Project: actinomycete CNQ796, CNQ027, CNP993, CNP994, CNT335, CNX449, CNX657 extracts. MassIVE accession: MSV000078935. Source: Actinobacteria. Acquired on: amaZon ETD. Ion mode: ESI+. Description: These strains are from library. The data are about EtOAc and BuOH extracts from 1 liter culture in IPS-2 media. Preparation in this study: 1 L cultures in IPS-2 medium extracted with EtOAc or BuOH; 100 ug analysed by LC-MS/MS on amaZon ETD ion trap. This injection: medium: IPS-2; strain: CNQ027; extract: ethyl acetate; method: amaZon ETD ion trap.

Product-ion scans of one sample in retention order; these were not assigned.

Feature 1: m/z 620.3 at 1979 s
M/Z|rel_int
313.4|39.38
335.3|46.90
341.4|30.27
349.3|28.30
363.4|100.00
405.3|33.79
427.3|53.47
482.8|30.64
496.0|27.81
515.3|31.54
553.4|82.13
563.4|29.81
565.4|29.91
573.4|41.02
573.9|31.32
584.4|46.56
588.5|32.89
589.4|41.36
600.0|49.58
602.4|45.51
603.4|28.98
618.3|37.01

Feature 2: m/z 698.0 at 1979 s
M/Z|rel_int
360.4|100.00
360.7|11.00
361.3|22.03
361.5|3.25
671.6|3.65
681.4|3.93
683.9|3.12
688.5|4.33

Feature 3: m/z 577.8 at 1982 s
M/Z|rel_int
298.5|43.70
299.3|75.15
313.2|58.06
321.3|78.17
335.3|87.65
360.4|59.23
439.8|62.84
441.0|55.08
443.0|46.85
482.9|44.68
509.0|54.35
509.8|51.37
511.0|53.27
530.4|44.80
530.9|49.90
531.4|58.11
532.9|56.49
547.6|60.40
556.8|35.55
561.2|56.93
564.7|100.00
567.8|72.71

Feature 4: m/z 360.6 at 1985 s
M/Z|rel_int
159.8|29.42
217.1|44.04
219.3|64.21
227.0|84.18
231.1|26.44
233.1|63.18
244.0|34.38
253.1|28.52
273.1|57.47
283.3|100.00
291.1|33.20
292.0|25.34
293.0|32.62
301.2|32.42
303.3|38.57
313.3|96.97
315.2|65.53
317.3|37.50
318.1|25.15
331.3|31.57
341.3|31.93
343.1|38.50

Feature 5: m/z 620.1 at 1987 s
M/Z|rel_int
313.4|46.66
335.2|60.40
341.3|50.78
349.3|40.50
363.4|100.00
482.8|67.24
485.9|43.43
537.2|35.67
545.5|53.17
553.5|99.27
553.8|50.44
563.1|30.35
569.5|31.79
573.5|46.22
573.9|31.13
596.9|40.28
599.8|42.19
601.6|37.38
605.9|30.83
606.6|29.86
610.4|35.57
612.4|43.02

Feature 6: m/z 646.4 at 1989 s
M/Z|rel_int
361.3|4.21
363.3|3.13
577.6|100.00
577.8|15.58
578.5|40.82
578.8|5.04
579.5|7.44
601.6|3.88
611.4|3.26
627.8|3.84

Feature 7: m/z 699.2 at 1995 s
M/Z|rel_int
360.4|100.00
360.7|6.02
361.4|19.27
669.6|4.30
686.5|3.82
688.8|4.68

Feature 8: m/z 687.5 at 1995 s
M/Z|rel_int
617.8|4.54
619.6|100.00
619.8|15.19
620.6|33.91
620.8|6.72
641.4|3.88
642.4|39.65
642.7|4.51
643.3|12.95
649.5|3.02
662.9|3.69
667.6|6.12
677.6|3.05

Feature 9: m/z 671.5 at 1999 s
M/Z|rel_int
360.4|17.87
407.5|11.13
410.9|10.16
465.2|10.10
536.8|19.52
571.5|12.55
601.8|12.18
603.5|48.97
603.8|13.07
604.7|42.60
605.5|19.45
626.3|13.56
627.4|15.10
637.1|13.01
640.7|13.00
641.7|13.62
648.1|29.64
648.5|20.19
652.2|38.21
657.9|10.29
658.9|16.63
669.5|100.00

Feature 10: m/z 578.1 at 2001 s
M/Z|rel_int
239.2|49.78
299.3|64.84
321.2|88.13
335.3|67.43
360.3|35.33
439.9|39.09
441.1|22.39
441.7|30.54
449.7|32.28
450.8|56.69
451.3|32.91
462.3|25.51
508.1|35.57
509.2|100.00
510.1|26.15
511.1|62.40
512.9|30.54
532.9|24.04
558.8|24.87
564.4|32.67
568.8|32.28
570.5|33.40

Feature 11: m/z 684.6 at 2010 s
M/Z|rel_int
410.9|3.34
413.0|3.24
420.9|4.22
485.2|14.04
546.9|7.26
548.8|5.55
611.3|6.84
614.8|10.02
615.6|3.94
616.8|5.94
641.4|100.00
641.6|5.88
642.3|33.35
643.3|6.51
666.6|3.39
667.7|3.32
671.4|8.00

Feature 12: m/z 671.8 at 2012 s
M/Z|rel_int
410.8|15.32
536.8|23.24
601.6|8.53
602.1|11.17
602.7|18.58
603.6|48.44
604.7|27.20
605.5|37.57
624.9|8.49
627.4|11.30
640.6|10.43
641.1|13.31
641.7|15.78
642.7|13.87
648.2|18.63
651.6|11.24
652.6|7.45
653.9|8.66
657.0|9.14
660.1|18.44
669.5|100.00
670.0|33.50
